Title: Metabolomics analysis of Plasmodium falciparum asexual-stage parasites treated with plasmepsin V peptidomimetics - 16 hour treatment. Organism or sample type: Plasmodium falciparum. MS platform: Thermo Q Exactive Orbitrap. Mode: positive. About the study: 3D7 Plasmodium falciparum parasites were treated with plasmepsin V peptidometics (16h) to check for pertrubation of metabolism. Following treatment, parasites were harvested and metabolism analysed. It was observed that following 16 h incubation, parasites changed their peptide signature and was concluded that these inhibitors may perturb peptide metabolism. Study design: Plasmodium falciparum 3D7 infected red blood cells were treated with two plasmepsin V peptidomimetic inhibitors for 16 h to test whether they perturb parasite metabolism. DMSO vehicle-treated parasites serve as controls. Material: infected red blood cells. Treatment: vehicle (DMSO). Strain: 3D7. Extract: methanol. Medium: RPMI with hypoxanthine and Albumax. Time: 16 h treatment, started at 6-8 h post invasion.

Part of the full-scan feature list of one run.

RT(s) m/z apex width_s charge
249 680.927 3.6e5 6 -
249 791.245 3.5e5 9 -
249 652.230 3.1e5 17 -
250 701.557 1.3e6 29 -
250 676.424 1.2e6 4 -
250 632.303 9.8e5 5 -
250 676.223 8.4e5 8 -
250 730.587 7.3e5 29 -
250 689.557 6.8e5 34 -
250 652.319 6.6e5 6 -
250 658.615 6.4e5 8 -
250 693.734 6.4e5 14 -
250 640.314 5.7e5 6 -
250 654.314 5.6e5 17 -
250 645.508 5.0e5 20 -
250 666.198 5.0e5 10 -
250 641.107 4.8e5 16 -
250 623.293 4.7e5 10 -
250 780.236 3.7e5 11 -
250 644.680 3.6e5 9 -
250 715.227 3.4e5 17 -
250 752.722 3.2e5 10 -
250 624.212 3.2e5 10 -
251 675.542 1.1e6 29 -
251 667.318 8.4e5 6 -
251 640.904 6.7e5 11 2
251 649.810 5.7e5 9 -
251 623.193 5.1e5 14 -
251 671.524 4.9e5 8 -
251 680.629 4.9e5 6 -
251 689.133 4.9e5 4 -
251 618.891 4.9e5 9 -
251 636.600 4.8e5 7 -
251 658.313 4.6e5 11 -
251 739.574 4.5e5 17 -
251 680.982 4.3e5 12 -
251 627.997 3.8e5 9 -
251 663.318 3.8e5 12 -
251 279.159 3.1e5 6 -
252 703.573 8.1e6 41 1
252 731.605 1.3e6 45 -
252 676.326 7.3e5 9 -
252 676.024 5.4e5 4 -
252 652.410 5.4e5 15 -
252 685.653 5.2e5 12 -
252 661.197 4.8e5 6 -
252 628.395 4.7e5 10 -
252 652.503 4.6e5 11 -
252 649.621 3.2e5 7 -
253 813.683 7.8e6 55 -
253 338.341 1.3e6 64 -
253 812.677 8.7e5 41 -
253 671.421 4.5e5 8 -
253 208.097 4.0e5 21 -
253 749.358 3.6e5 6 -
253 711.545 3.4e5 13 -
254 787.667 1.8e6 63 -
254 671.619 7.0e5 3 -
254 700.438 3.5e5 5 -
254 689.733 3.1e5 8 -
255 746.566 6.7e5 25 -
255 672.515 3.4e5 9 -
255 552.402 4.7e5 18 -
255 648.228 4.5e5 6 -
255 667.620 3.4e5 8 -
256 725.556 1.2e6 40 1
256 671.723 3.5e5 6 -
257 759.629 3.9e5 48 -
257 339.345 3.8e5 33 -
258 684.830 4.5e5 6 -
259 207.159 9.1e6 13 1
259 224.185 4.9e6 14 1
259 426.357 4.0e6 19 1
259 428.373 3.7e6 20 1
259 229.141 1.4e6 12 -
259 658.513 5.6e5 6 -
259 151.096 4.6e5 16 -
259 663.315 4.3e5 10 -
261 524.371 5.1e6 19 -
261 546.353 1.1e6 19 1
261 645.805 4.3e5 12 -
261 86.952 4.3e5 10 -
261 841.713 4.0e5 68 1
261 526.377 3.3e5 15 -
262 544.338 5.0e5 17 -
263 194.081 5.9e5 13 -
263 817.706 5.4e5 91 -
264 424.342 8.3e5 18 1
265 400.341 4.3e6 17 1
265 525.374 1.5e6 18 -
265 254.102 5.7e5 10 -
266 496.339 4.7e6 16 1
266 522.355 1.5e6 18 1
266 520.339 6.4e5 17 1
266 414.357 4.9e5 18 1
266 480.345 4.5e5 16 1
266 510.355 4.2e5 17 -
267 466.328 4.5e5 14 1
267 518.321 1.1e6 16 -
270 815.696 3.9e6 93 -
270 315.133 6.3e5 8 1
271 333.144 3.6e5 8 -
272 788.672 6.4e5 56 -
273 816.701 1.8e6 132 -
274 801.683 4.0e5 33 -
274 670.609 3.2e5 18 -
275 838.684 3.3e5 30 -
278 679.510 6.2e6 7 1
278 701.492 1.9e6 6 1
278 835.666 1.3e6 32 1
278 256.117 6.9e5 5 -
278 453.844 4.2e5 9 -
278 809.650 3.4e5 28 -
279 340.259 2.5e7 6 2
279 351.250 6.1e6 6 2
279 242.102 2.4e6 6 1
279 696.536 8.6e5 6 1
279 837.680 7.9e5 29 -
279 276.727 6.8e5 9 2
279 166.086 5.4e5 34 -
279 272.113 3.9e5 6 -
279 453.343 3.9e7 5 1
279 475.325 1.2e7 5 1
279 470.370 8.6e6 5 1
279 373.233 3.3e6 5 1
279 361.139 2.6e6 4 1
279 239.149 2.3e6 4 1
279 256.175 1.9e6 4 1
279 300.202 1.6e6 4 -
279 257.099 1.5e6 4 -
279 261.131 1.3e6 4 -
279 258.096 1.3e6 4 -
279 252.144 1.2e6 4 -
279 393.165 1.2e6 3 -
279 217.107 1.2e6 5 1
279 235.117 1.1e6 4 -
279 375.154 8.5e5 5 -
279 244.118 8.1e5 4 -
279 362.241 7.7e5 6 2
279 413.288 7.0e5 5 2
279 232.118 4.8e5 3 -
279 149.023 4.6e5 6 -
279 395.215 4.6e5 4 -
279 227.677 4.4e5 5 -
279 184.097 3.9e5 5 -
279 308.568 3.8e5 3 -
280 227.175 1.8e7 12 1
280 462.348 1.0e6 6 2
280 249.157 8.5e5 13 1
280 198.076 5.2e5 14 -
280 230.102 3.9e5 7 -
282 195.123 6.7e5 24 -
282 694.846 5.6e5 177 -
283 247.166 3.5e5 16 -
284 358.918 6.4e5 166 -
285 380.900 1.2e6 173 -
285 424.863 5.1e5 136 -
286 168.946 4.3e6 172 -
286 171.113 3.9e5 63 -
287 349.264 1.6e6 12 2
288 446.845 9.4e5 162 -
290 464.882 7.1e5 168 -
291 486.865 5.5e5 168 -
294 212.095 4.8e6 61 1
294 234.077 9.2e5 46 1
294 610.864 5.8e5 176 1
294 442.900 3.7e5 167 -
295 402.882 8.2e5 168 -
296 340.881 1.9e6 128 -
297 234.917 4.0e6 173 -
298 716.828 6.1e5 176 -
299 274.910 2.6e6 163 -
299 380.874 1.2e6 128 -
299 212.936 5.3e5 134 -
299 570.846 4.2e5 170 -
301 318.899 1.8e6 168 1
301 296.918 1.8e6 166 -
301 526.883 1.3e6 168 -
301 252.928 9.1e5 158 -
303 548.865 7.3e5 176 -
304 632.846 7.1e5 176 -
304 778.828 4.7e5 177 -
306 151.096 3.4e5 90 -
309 128.953 1.1e7 186 -
312 369.351 6.2e5 4 1
314 274.934 3.9e5 181 -
315 552.809 3.3e5 175 -
319 800.810 5.2e5 177 -
320 654.828 3.5e5 175 -
330 358.892 3.7e5 161 -
332 369.351 3.4e5 11 -
349 884.792 4.0e5 178 -
422 227.175 8.9e5 14 1
453 149.023 7.6e5 7 1
453 524.371 4.6e5 12 -
454 496.339 5.1e5 8 -
454 387.248 3.9e5 6 1
456 515.317 5.9e5 4 -
456 498.401 4.7e5 6 -
456 453.092 3.9e5 6 -
